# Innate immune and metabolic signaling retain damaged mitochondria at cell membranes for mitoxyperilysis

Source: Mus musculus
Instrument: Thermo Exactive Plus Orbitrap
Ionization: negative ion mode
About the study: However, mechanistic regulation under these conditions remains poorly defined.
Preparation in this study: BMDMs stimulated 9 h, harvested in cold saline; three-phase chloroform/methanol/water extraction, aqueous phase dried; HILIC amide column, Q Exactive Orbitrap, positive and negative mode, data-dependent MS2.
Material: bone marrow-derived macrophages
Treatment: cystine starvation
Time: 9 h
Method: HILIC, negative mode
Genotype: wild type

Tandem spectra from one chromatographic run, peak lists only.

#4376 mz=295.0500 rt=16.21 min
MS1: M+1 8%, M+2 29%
HIGH: 237.0916.

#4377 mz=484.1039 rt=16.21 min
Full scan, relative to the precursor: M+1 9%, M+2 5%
HIGH: 237.0916, 238.0949.

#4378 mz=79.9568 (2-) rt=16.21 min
HIGH: 79.9571. LOW: 58.5895, 63.0341, 63.5699, 65.5523, 65.7805, 70.9025, 97.8451, 98.5201, 99.4330.

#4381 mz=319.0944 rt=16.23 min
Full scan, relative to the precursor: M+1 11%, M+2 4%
HIGH: 237.0916.

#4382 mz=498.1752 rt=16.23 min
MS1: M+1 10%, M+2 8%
HIGH: 237.0916, 238.0949.

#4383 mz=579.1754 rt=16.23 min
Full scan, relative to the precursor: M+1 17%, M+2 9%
HIGH: 237.0915.

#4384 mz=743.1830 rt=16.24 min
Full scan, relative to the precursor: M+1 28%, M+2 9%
HIGH: 237.0915.

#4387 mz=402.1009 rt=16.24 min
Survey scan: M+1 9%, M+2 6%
HIGH: 237.0916, 238.0950.

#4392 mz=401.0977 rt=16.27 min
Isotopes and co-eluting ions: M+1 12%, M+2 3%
HIGH: 237.0916.

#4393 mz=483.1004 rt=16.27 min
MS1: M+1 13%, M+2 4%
HIGH: 237.0916.

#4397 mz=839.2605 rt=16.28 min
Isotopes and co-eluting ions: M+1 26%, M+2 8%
HIGH: 237.0916.

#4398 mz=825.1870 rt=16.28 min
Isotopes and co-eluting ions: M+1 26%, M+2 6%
HIGH: 237.0915. LOW: 319.0947, 497.1720.

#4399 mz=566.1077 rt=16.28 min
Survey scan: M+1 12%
HIGH: 237.0916, 238.0950. MID: 141.0171. LOW: 59.0133, 320.0981.

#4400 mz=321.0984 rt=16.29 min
HIGH: 239.0868. MID: 237.0916. LOW: 238.0955.

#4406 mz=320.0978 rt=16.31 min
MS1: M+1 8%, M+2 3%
HIGH: 238.0951. MID: 237.0916.

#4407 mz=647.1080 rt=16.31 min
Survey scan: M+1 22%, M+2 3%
HIGH: 237.0916. MID: 141.0171. LOW: 59.0133, 319.0948.

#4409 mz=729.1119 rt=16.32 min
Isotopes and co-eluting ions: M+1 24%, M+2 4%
HIGH: 237.0915. MID: 141.0170, 319.0947. LOW: 59.0133.

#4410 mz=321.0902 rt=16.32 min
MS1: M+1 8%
HIGH: 239.0868. LOW: 237.0916, 238.0954.

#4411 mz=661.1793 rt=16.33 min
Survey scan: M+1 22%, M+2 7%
HIGH: 237.0916.

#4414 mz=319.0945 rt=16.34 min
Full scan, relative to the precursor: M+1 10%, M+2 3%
HIGH: 237.0916.

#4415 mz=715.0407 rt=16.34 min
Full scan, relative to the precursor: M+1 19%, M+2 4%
HIGH: 141.0170. MID: 59.0133. LOW: 223.0201.

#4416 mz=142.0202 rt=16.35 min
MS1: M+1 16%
HIGH: 59.0133, 60.0167.

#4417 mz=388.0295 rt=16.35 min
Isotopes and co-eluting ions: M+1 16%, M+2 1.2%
HIGH: 59.0133, 141.0171, 142.0203. MID: 60.0166.

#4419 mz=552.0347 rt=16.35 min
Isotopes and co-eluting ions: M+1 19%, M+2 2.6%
HIGH: 141.0170. MID: 59.0133, 142.0203. LOW: 60.0166.

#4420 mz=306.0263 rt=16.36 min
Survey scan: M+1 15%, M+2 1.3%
HIGH: 59.0133. MID: 60.0167, 141.0171, 142.0204.

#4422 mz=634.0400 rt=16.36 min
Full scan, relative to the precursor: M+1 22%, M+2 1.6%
HIGH: 141.0170. MID: 59.0133, 142.0203.

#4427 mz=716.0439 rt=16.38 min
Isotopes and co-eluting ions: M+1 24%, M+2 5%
HIGH: 141.0171. MID: 59.0133, 142.0204. LOW: 223.0201.

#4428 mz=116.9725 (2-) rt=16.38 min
HIGH: 59.0133. MID: 116.9726. LOW: 73.0291.

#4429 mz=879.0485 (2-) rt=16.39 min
HIGH: 141.0170. MID: 223.0201.

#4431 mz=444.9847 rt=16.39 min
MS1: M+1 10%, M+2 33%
HIGH: 116.9726. MID: 141.0171. LOW: 59.0133, 281.1119.

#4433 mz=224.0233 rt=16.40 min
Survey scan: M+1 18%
HIGH: 59.0133. MID: 60.0167, 141.0170, 142.0204.

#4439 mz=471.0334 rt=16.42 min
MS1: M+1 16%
HIGH: 59.0133, 141.0171. MID: 142.0203, 143.0212. LOW: 60.0166, 61.0175.

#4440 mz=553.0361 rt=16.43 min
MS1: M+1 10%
HIGH: 141.0171. MID: 59.0133, 142.0204, 143.0212.

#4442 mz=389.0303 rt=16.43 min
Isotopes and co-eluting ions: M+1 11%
HIGH: 59.0133, 141.0171, 143.0212. MID: 61.0176, 142.0203. LOW: 60.0166.

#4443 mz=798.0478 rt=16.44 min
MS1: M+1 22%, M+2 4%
HIGH: 141.0170. MID: 59.0133, 142.0203. LOW: 223.0201.

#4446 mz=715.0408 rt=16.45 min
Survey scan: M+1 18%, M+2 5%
HIGH: 141.0170. MID: 59.0133. LOW: 223.0201.

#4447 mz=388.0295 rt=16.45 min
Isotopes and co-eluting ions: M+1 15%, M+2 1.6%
HIGH: 59.0133, 141.0170, 142.0203. MID: 60.0166.

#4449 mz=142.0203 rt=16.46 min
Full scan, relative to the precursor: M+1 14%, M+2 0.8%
HIGH: 59.0133, 60.0166.

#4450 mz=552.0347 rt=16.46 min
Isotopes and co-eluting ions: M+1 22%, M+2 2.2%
HIGH: 141.0170. MID: 59.0133, 142.0203. LOW: 60.0166.

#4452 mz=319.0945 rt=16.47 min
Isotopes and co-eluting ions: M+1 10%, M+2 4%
HIGH: 237.0915.

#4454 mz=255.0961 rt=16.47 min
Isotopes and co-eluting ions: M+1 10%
HIGH: 173.0933. MID: 129.1035. LOW: 74.0244.

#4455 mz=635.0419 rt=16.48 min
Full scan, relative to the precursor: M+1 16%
HIGH: 141.0170. MID: 59.0133, 142.0203, 143.0211.

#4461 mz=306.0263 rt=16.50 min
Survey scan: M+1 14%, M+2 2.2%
HIGH: 59.0133. MID: 60.0166, 141.0171, 142.0203.

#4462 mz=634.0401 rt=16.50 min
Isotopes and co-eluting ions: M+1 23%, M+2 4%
HIGH: 141.0170. MID: 59.0133, 142.0203.

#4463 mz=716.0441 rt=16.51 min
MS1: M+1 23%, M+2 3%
HIGH: 141.0170. MID: 59.0133, 142.0203. LOW: 223.0201.

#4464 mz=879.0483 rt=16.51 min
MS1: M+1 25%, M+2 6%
HIGH: 141.0170. MID: 223.0200.

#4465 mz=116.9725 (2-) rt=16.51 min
HIGH: 59.0133. MID: 73.0291, 116.9724.

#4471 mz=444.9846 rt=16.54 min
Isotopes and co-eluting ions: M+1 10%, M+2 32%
HIGH: 116.9725. MID: 141.0170. LOW: 59.0133, 281.1119.

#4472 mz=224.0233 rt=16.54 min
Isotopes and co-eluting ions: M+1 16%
HIGH: 59.0133. MID: 60.0167, 141.0171, 142.0204.

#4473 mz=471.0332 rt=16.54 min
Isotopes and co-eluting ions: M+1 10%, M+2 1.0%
HIGH: 59.0133, 141.0170. MID: 142.0203, 143.0211. LOW: 60.0166, 61.0175.

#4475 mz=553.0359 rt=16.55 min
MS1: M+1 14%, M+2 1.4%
HIGH: 141.0170. MID: 59.0133, 142.0203, 143.0212. LOW: 61.0175.

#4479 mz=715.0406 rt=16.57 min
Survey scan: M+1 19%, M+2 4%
HIGH: 141.0170. MID: 59.0132. LOW: 223.0201.

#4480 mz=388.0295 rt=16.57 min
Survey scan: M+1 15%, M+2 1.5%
HIGH: 59.0133, 141.0171, 142.0204. MID: 60.0166.

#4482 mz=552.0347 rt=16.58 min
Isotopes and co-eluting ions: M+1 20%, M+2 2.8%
HIGH: 141.0170. MID: 59.0133, 142.0203. LOW: 60.0166.

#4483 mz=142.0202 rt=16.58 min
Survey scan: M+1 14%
HIGH: 59.0133, 60.0167.

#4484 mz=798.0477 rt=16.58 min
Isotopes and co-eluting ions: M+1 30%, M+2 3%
HIGH: 141.0170. MID: 59.0132, 142.0203. LOW: 223.0201.

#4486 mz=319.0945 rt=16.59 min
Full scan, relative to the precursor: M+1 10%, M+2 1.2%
HIGH: 237.0914.

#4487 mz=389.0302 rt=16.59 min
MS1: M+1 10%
HIGH: 59.0133, 141.0170, 143.0212. MID: 61.0175, 142.0203. LOW: 60.0166.

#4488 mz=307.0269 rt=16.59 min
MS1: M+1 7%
HIGH: 59.0133. MID: 61.0176, 141.0171, 143.0212. LOW: 60.0166, 142.0204.

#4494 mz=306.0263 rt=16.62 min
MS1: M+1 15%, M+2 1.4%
HIGH: 59.0133. MID: 60.0166, 141.0170, 142.0204.

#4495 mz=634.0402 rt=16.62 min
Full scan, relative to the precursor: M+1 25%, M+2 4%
HIGH: 141.0170. MID: 59.0133, 142.0203.

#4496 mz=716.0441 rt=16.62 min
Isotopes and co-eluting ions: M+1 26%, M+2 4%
HIGH: 141.0170. MID: 59.0132, 142.0203. LOW: 223.0201.

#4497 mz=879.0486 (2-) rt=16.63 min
HIGH: 141.0170. MID: 223.0201.

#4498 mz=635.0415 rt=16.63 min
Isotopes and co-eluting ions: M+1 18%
HIGH: 141.0170. MID: 59.0133, 142.0203, 143.0212.

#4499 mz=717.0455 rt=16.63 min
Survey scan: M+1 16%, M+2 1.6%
HIGH: 141.0170. MID: 59.0133, 142.0203, 143.0212. LOW: 223.0201.

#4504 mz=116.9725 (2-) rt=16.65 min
HIGH: 59.0133. MID: 116.9727. LOW: 73.0291, 91.6319.

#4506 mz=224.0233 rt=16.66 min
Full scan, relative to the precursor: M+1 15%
HIGH: 59.0133. MID: 60.0166, 141.0171, 142.0204.

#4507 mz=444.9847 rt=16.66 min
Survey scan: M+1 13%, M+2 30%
HIGH: 116.9725. MID: 141.0170. LOW: 59.0133.

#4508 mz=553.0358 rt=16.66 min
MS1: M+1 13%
HIGH: 141.0171. MID: 59.0133, 142.0203, 143.0212.

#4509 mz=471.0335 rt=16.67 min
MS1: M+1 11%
HIGH: 59.0133, 141.0170. MID: 142.0203, 143.0212. LOW: 60.0166, 61.0175.

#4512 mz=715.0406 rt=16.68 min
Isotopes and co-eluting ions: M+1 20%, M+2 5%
HIGH: 141.0170. MID: 59.0132. LOW: 223.0201.

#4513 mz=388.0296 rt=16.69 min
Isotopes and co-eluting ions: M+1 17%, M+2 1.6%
HIGH: 59.0133, 141.0171, 142.0203. MID: 60.0166.

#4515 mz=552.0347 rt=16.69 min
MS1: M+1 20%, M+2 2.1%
HIGH: 141.0170. MID: 59.0133, 142.0203. LOW: 60.0166.

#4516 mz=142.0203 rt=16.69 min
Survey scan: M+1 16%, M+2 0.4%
HIGH: 59.0133, 60.0167.

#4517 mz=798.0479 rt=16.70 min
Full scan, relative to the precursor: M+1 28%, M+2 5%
HIGH: 141.0170. MID: 59.0133, 142.0203. LOW: 223.0201.

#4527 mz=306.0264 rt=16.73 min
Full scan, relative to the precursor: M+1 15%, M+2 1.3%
HIGH: 59.0133. MID: 60.0167, 141.0171, 142.0204.

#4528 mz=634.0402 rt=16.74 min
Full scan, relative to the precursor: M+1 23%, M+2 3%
HIGH: 141.0171. MID: 59.0133, 142.0203.

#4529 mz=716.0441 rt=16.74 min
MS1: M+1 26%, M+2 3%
HIGH: 141.0170. MID: 59.0133, 142.0203. LOW: 223.0201.

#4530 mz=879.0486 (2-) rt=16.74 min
HIGH: 141.0171. MID: 223.0202, 305.0234.

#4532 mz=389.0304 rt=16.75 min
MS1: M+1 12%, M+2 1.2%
HIGH: 59.0133, 141.0171, 143.0212. MID: 61.0176, 142.0204. LOW: 60.0166.

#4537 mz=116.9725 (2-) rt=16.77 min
HIGH: 59.0133. MID: 73.0291, 116.9726.

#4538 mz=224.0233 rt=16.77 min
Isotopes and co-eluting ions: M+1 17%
HIGH: 59.0133. MID: 60.0167, 141.0171, 142.0203.

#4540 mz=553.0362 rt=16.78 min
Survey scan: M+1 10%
HIGH: 141.0171. MID: 59.0133, 142.0203, 143.0212.

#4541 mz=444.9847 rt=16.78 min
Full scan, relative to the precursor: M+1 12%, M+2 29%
HIGH: 116.9725. MID: 141.0170. LOW: 59.0133.

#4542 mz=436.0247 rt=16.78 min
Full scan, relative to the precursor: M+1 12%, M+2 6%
HIGH: 108.0125, 141.0171. MID: 59.0133, 145.9656, 190.0157. LOW: 63.9619.

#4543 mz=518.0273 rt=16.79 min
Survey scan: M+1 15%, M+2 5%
HIGH: 108.0125, 141.0171. MID: 59.0133, 190.0157. LOW: 63.9619, 145.9656.

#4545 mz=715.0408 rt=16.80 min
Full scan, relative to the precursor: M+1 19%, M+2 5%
HIGH: 141.0170. MID: 59.0133. LOW: 223.0201.

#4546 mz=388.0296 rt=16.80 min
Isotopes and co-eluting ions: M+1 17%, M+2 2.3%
HIGH: 59.0133, 141.0171, 142.0204. MID: 60.0166.

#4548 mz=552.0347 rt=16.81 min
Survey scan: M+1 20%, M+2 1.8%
HIGH: 141.0171. MID: 59.0133, 142.0204. LOW: 60.0166.

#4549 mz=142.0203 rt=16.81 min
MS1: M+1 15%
HIGH: 59.0133, 60.0167.

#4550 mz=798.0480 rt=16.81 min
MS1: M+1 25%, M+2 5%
HIGH: 141.0170. MID: 59.0132, 142.0203. LOW: 223.0201.

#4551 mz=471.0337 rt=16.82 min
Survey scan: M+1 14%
HIGH: 59.0133, 141.0171. MID: 142.0204, 143.0212. LOW: 60.0166, 61.0176.

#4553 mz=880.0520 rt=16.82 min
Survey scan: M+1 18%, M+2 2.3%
HIGH: 141.0170. MID: 142.0203, 223.0201.

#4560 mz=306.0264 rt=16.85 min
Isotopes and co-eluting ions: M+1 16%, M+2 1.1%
HIGH: 59.0133. MID: 60.0166, 141.0171, 142.0203.

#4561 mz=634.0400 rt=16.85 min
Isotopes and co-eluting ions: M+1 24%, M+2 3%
HIGH: 141.0170. MID: 59.0133, 142.0203.

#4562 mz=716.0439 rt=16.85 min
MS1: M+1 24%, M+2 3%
HIGH: 141.0170. MID: 59.0133, 142.0203. LOW: 223.0201.

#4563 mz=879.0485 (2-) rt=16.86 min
HIGH: 141.0170. MID: 223.0201.

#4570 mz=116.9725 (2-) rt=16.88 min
HIGH: 59.0133. MID: 73.0291, 116.9727. LOW: 91.6340.

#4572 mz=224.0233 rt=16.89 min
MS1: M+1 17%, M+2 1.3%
HIGH: 59.0133, 60.0167. MID: 141.0171, 142.0204.

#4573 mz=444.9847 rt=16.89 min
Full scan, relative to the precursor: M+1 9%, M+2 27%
HIGH: 116.9726. MID: 141.0171. LOW: 59.0133.
